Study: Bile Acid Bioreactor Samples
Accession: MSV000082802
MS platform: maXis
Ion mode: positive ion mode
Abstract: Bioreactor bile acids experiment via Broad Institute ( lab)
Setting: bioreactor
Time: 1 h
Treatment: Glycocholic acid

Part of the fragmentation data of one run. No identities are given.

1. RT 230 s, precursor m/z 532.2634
<mz>229.154 532.262 155.082 171.149 120.079 201.128 245.129 263.143 302.150 244.126</mz>
<ab>1.00 0.22 0.22 0.10 0.10 0.09 0.08 0.08 0.07 0.07</ab>

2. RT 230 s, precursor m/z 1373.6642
<mz>1373.658 934.401 440.247 935.414 1145.520 1272.618 755.388 886.778 229.159 1368.599</mz>
<ab>1.00 0.19 0.13 0.11 0.06 0.05 0.05 0.05 0.05 0.05</ab>

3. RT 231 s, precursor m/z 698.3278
<mz>229.154 217.082 288.120 440.255 230.157 212.101 462.231 554.760 230.112 441.255</mz>
<ab>1.00 0.22 0.18 0.12 0.11 0.11 0.09 0.08 0.07 0.07</ab>

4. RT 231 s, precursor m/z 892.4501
<mz>428.213 429.214 323.179 575.284 684.358 229.152 230.116 476.245 685.354 435.190</mz>
<ab>1.00 0.19 0.12 0.07 0.06 0.05 0.04 0.04 0.03 0.03</ab>

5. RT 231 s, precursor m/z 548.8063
<mz>230.114 365.218 337.224 235.143 217.132 231.116 263.139 136.076 213.086 245.128</mz>
<ab>1.00 0.23 0.18 0.13 0.10 0.10 0.09 0.08 0.08 0.06</ab>

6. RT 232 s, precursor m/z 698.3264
<mz>229.154 230.113 217.082 440.251 288.121 230.156 212.103 226.123 462.229 289.130</mz>
<ab>1.00 0.23 0.16 0.16 0.12 0.10 0.09 0.08 0.08 0.07</ab>

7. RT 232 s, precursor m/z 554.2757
<mz>230.114 365.218 231.118 136.076 337.223 235.144 183.150 213.088 263.137 338.229</mz>
<ab>1.00 0.35 0.23 0.23 0.21 0.17 0.15 0.14 0.12 0.11</ab>

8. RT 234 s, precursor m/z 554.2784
<mz>230.112 116.072 235.142 231.117 337.223 136.076 365.217 338.226 183.149 213.086</mz>
<ab>1.00 0.21 0.20 0.19 0.19 0.17 0.16 0.15 0.15 0.14</ab>

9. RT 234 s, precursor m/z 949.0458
<mz>213.123 214.126 653.359 947.498 654.364 230.119 636.330 428.218 946.510 231.119</mz>
<ab>1.00 0.24 0.18 0.10 0.07 0.06 0.06 0.05 0.04 0.04</ab>

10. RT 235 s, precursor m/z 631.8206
<mz>230.114 229.155 213.124 365.214 231.117 337.220 244.128 217.137 245.114 214.123</mz>
<ab>1.00 0.27 0.18 0.15 0.14 0.13 0.09 0.09 0.08 0.07</ab>

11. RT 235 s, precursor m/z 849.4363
<mz>341.181 342.184 230.110 244.134 360.197 215.141 120.082 624.236 217.145 270.134</mz>
<ab>1.00 0.14 0.13 0.12 0.11 0.09 0.08 0.08 0.08 0.07</ab>

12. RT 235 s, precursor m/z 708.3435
<mz>229.153 440.255 230.113 330.129 441.252 212.107 376.231 211.147 244.134 213.121</mz>
<ab>1.00 0.50 0.38 0.32 0.22 0.17 0.16 0.13 0.13 0.12</ab>

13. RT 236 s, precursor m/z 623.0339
<mz>623.032 540.007 477.990 558.015 475.993 455.988 541.010 415.973 393.974 527.190</mz>
<ab>1.00 0.82 0.32 0.28 0.17 0.16 0.15 0.14 0.13 0.13</ab>

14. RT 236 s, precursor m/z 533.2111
<mz>229.155 146.027 229.065 230.158 277.064 147.028 86.097 183.148 245.123 213.117</mz>
<ab>1.00 0.44 0.20 0.18 0.09 0.06 0.06 0.05 0.05 0.05</ab>

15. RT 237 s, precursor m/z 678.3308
<mz>229.154 213.125 199.070 244.131 534.217 270.107 245.131 230.159 440.255 120.078</mz>
<ab>1.00 0.45 0.21 0.18 0.15 0.13 0.13 0.12 0.12 0.10</ab>

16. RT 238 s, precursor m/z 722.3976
<mz>229.152 722.398 212.102 440.246 217.135 244.125 226.120 323.170 606.257 233.105</mz>
<ab>1.00 0.43 0.23 0.18 0.17 0.16 0.15 0.09 0.09 0.09</ab>

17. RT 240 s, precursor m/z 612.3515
<mz>287.150 259.151 288.154 245.113 229.157 230.122 200.140 231.105 133.060 219.132</mz>
<ab>1.00 0.60 0.23 0.11 0.11 0.09 0.08 0.08 0.08 0.08</ab>

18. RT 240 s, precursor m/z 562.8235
<mz>344.182 227.103 171.150 199.144 199.107 455.264 245.115 118.086 345.185 229.119</mz>
<ab>1.00 0.72 0.64 0.51 0.44 0.37 0.31 0.21 0.21 0.19</ab>

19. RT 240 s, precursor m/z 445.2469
<mz>229.155 235.144 136.076 245.127 383.230 217.135 286.174 399.202 155.081 236.146</mz>
<ab>1.00 0.77 0.77 0.52 0.40 0.35 0.23 0.22 0.20 0.14</ab>

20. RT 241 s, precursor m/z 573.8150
<mz>474.743 475.245 171.149 199.144 344.181 230.114 426.218 475.748 227.103 200.148</mz>
<ab>1.00 0.64 0.53 0.45 0.19 0.18 0.15 0.12 0.09 0.07</ab>

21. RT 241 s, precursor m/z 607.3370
<mz>230.112 215.139 211.140 229.152 200.140 337.222 213.162 326.207 185.162 345.180</mz>
<ab>1.00 0.14 0.12 0.11 0.10 0.09 0.09 0.09 0.08 0.08</ab>

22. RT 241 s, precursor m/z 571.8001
<mz>474.744 171.149 475.244 199.144 344.181 426.218 230.113 475.747 227.102 229.154</mz>
<ab>1.00 0.65 0.42 0.38 0.22 0.16 0.15 0.13 0.12 0.08</ab>

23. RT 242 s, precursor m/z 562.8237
<mz>344.181 227.103 171.149 455.265 199.108 199.144 342.181 245.115 292.166 326.171</mz>
<ab>1.00 0.55 0.47 0.34 0.33 0.33 0.20 0.18 0.18 0.18</ab>

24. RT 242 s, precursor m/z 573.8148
<mz>474.744 475.245 171.149 199.144 475.746 344.182 426.217 227.102 230.113 426.720</mz>
<ab>1.00 0.50 0.48 0.41 0.21 0.20 0.17 0.11 0.09 0.09</ab>

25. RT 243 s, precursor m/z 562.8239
<mz>344.181 227.103 171.149 199.144 199.107 455.265 245.115 342.181 118.086 326.170</mz>
<ab>1.00 0.65 0.58 0.44 0.37 0.35 0.24 0.20 0.19 0.18</ab>

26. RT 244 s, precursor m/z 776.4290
<mz>245.113 725.419 726.425 583.325 246.116 626.347 331.163 230.113 727.421 373.170</mz>
<ab>1.00 0.34 0.12 0.11 0.08 0.08 0.08 0.06 0.06 0.05</ab>

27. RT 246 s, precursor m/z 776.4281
<mz>245.113 725.417 726.422 583.325 246.119 707.408 626.354 331.161 230.113 708.401</mz>
<ab>1.00 0.30 0.13 0.13 0.12 0.09 0.08 0.07 0.06 0.05</ab>

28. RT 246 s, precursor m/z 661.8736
<mz>245.114 246.119 496.314 583.327 230.114 298.176 242.152 584.328 355.157 397.241</mz>
<ab>1.00 0.15 0.15 0.15 0.05 0.05 0.04 0.04 0.04 0.03</ab>

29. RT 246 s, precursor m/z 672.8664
<mz>245.115 473.277 298.176 496.312 397.244 199.106 229.154 171.114 583.312 247.117</mz>
<ab>1.00 0.47 0.34 0.25 0.24 0.22 0.13 0.13 0.11 0.09</ab>

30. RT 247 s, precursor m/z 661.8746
<mz>245.113 583.324 496.313 246.118 397.244 344.182 497.314 584.330 101.072 298.173</mz>
<ab>1.00 0.13 0.12 0.12 0.08 0.08 0.06 0.06 0.05 0.05</ab>

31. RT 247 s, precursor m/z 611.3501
<mz>245.113 246.117 583.327 296.195 197.128 395.257 584.326 355.158 169.133 342.181</mz>
<ab>1.00 0.12 0.12 0.11 0.09 0.07 0.05 0.05 0.04 0.04</ab>

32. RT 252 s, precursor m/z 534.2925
<mz>245.112 229.153 246.119 241.151 342.186 136.078 455.256 217.137 213.158 343.192</mz>
<ab>1.00 0.22 0.17 0.17 0.15 0.10 0.10 0.10 0.09 0.08</ab>

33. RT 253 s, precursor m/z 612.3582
<mz>199.144 344.182 227.103 583.327 298.214 171.150 199.108 345.185 245.114 200.146</mz>
<ab>1.00 0.92 0.47 0.39 0.38 0.32 0.26 0.24 0.21 0.14</ab>

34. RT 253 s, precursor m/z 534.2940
<mz>245.114 342.179 455.263 241.157 246.115 263.145 230.117 427.279 223.140 213.156</mz>
<ab>1.00 0.28 0.27 0.18 0.18 0.17 0.13 0.12 0.09 0.09</ab>

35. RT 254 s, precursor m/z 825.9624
<mz>344.182 725.417 726.427 345.186 227.100 708.411 707.404 626.348 331.161 230.119</mz>
<ab>1.00 0.68 0.34 0.14 0.14 0.14 0.12 0.11 0.11 0.09</ab>

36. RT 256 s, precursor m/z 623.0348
<mz>540.006 623.033 477.992 558.020 455.988 475.996 393.972 415.973 413.977 331.954</mz>
<ab>1.00 0.99 0.42 0.32 0.23 0.22 0.18 0.16 0.14 0.11</ab>

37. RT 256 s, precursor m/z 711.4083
<mz>344.182 345.183 496.312 583.327 227.104 397.244 497.316 472.236 455.270 247.130</mz>
<ab>1.00 0.27 0.27 0.19 0.18 0.10 0.08 0.07 0.05 0.05</ab>

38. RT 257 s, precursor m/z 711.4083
<mz>344.180 227.104 345.184 496.311 583.323 397.245 199.109 584.321 455.268 326.170</mz>
<ab>1.00 0.31 0.19 0.17 0.16 0.12 0.08 0.08 0.08 0.07</ab>

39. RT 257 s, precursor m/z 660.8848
<mz>344.182 227.101 395.262 296.196 345.182 229.114 197.127 583.319 199.112 169.130</mz>
<ab>1.00 0.30 0.21 0.19 0.19 0.10 0.10 0.10 0.09 0.08</ab>

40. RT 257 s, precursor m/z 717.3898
<mz>245.114 508.276 607.340 583.322 344.183 409.204 584.326 246.113 608.348 480.274</mz>
<ab>1.00 0.29 0.26 0.20 0.20 0.16 0.16 0.09 0.09 0.07</ab>

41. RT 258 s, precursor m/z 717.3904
<mz>245.114 508.277 583.327 409.209 607.345 509.283 381.213 584.331 246.118 410.209</mz>
<ab>1.00 0.43 0.33 0.28 0.23 0.17 0.15 0.14 0.09 0.08</ab>

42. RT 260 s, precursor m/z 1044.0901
<mz>245.113 827.425 373.176 583.323 828.427 246.111 374.172 1044.094 486.254 584.319</mz>
<ab>1.00 0.38 0.21 0.13 0.13 0.09 0.05 0.05 0.04 0.04</ab>

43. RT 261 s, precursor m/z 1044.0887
<mz>245.114 827.431 828.432 246.113 583.321 373.175 829.432 486.263 584.331 926.488</mz>
<ab>1.00 0.27 0.17 0.12 0.08 0.08 0.07 0.04 0.03 0.03</ab>

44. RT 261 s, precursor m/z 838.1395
<mz>245.114 653.360 583.325 246.120 453.247 827.432 340.155 376.186 584.325 373.164</mz>
<ab>1.00 0.23 0.19 0.13 0.07 0.07 0.06 0.06 0.06 0.06</ab>

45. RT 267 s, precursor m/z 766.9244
<mz>344.182 508.278 583.320 607.340 409.209 509.280 608.341 381.207 345.183 584.339</mz>
<ab>1.00 0.68 0.59 0.51 0.30 0.28 0.20 0.19 0.19 0.18</ab>

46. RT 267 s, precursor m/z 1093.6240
<mz>344.180 926.499 927.512 345.180 472.248 346.191 329.180 928.515 584.319</mz>
<ab>1.00 0.41 0.16 0.14 0.10 0.07 0.07 0.06 0.05</ab>

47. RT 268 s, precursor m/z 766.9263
<mz>344.183 508.277 607.344 583.323 409.209 509.283 608.353 227.102 480.281 345.186</mz>
<ab>1.00 0.97 0.81 0.62 0.53 0.34 0.27 0.21 0.21 0.16</ab>

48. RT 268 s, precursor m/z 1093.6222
<mz>344.182 926.494 927.518 345.192 583.319 472.251 245.119 865.471 928.498 705.263</mz>
<ab>1.00 0.23 0.19 0.12 0.09 0.08 0.08 0.08 0.08 0.07</ab>

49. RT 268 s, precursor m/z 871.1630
<mz>344.182 653.360 345.181 227.105 346.184 584.323 583.323 472.240 555.311 654.364</mz>
<ab>1.00 0.23 0.22 0.16 0.09 0.08 0.07 0.06 0.06 0.06</ab>

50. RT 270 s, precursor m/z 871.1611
<mz>344.182 653.365 583.331 345.193 472.248 245.119 342.193 654.349 227.103 120.989</mz>
<ab>1.00 0.24 0.23 0.15 0.11 0.10 0.10 0.09 0.08 0.08</ab>

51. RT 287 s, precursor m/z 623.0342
<mz>623.030 540.005 477.989 558.015 475.994 393.972 455.985 415.975 541.007 413.981</mz>
<ab>1.00 0.89 0.33 0.23 0.14 0.12 0.11 0.11 0.10 0.09</ab>

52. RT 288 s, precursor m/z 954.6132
<mz>488.303 489.303 490.305 466.310 467.315 468.315 412.283 954.611 430.298 431.302</mz>
<ab>1.00 0.38 0.10 0.06 0.05 0.04 0.04 0.04 0.03 0.03</ab>

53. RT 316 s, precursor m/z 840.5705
<mz>431.277 432.280 449.278 450.288 433.273 644.008 318.011</mz>
<ab>1.00 0.40 0.13 0.09 0.05 0.05 0.04</ab>

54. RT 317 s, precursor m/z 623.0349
<mz>540.005 623.032 477.989 558.017 393.971 475.992 455.987 541.009 415.971 413.975</mz>
<ab>1.00 0.93 0.35 0.33 0.22 0.20 0.17 0.14 0.13 0.13</ab>

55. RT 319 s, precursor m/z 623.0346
<mz>623.032 540.006 477.988 558.015 393.972 475.994 455.987 415.973 413.976 541.011</mz>
<ab>1.00 0.91 0.41 0.32 0.20 0.18 0.17 0.13 0.12 0.11</ab>

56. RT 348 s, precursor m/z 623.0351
<mz>540.006 623.033 477.989 558.017 475.994 393.973 455.985 413.976 541.007 415.973</mz>
<ab>1.00 0.77 0.38 0.30 0.21 0.21 0.18 0.13 0.12 0.11</ab>

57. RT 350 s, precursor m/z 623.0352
<mz>623.032 540.006 477.989 558.019 475.995 393.971 455.988 415.972 413.978 541.009</mz>
<ab>1.00 0.92 0.36 0.27 0.22 0.17 0.16 0.14 0.12 0.09</ab>

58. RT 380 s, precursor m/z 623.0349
<mz>540.005 623.032 477.989 558.015 393.970 475.994 415.972 455.986 413.978 331.953</mz>
<ab>1.00 0.86 0.45 0.27 0.22 0.17 0.15 0.14 0.14 0.13</ab>

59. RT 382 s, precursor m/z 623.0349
<mz>540.006 623.032 477.990 558.015 393.972 455.989 475.994 415.973 541.007 413.979</mz>
<ab>1.00 0.94 0.38 0.34 0.22 0.21 0.21 0.17 0.13 0.13</ab>

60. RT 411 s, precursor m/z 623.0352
<mz>623.033 540.006 477.990 558.019 475.994 393.971 455.988 415.972 541.008 289.941</mz>
<ab>1.00 0.99 0.42 0.30 0.27 0.22 0.17 0.13 0.10 0.10</ab>
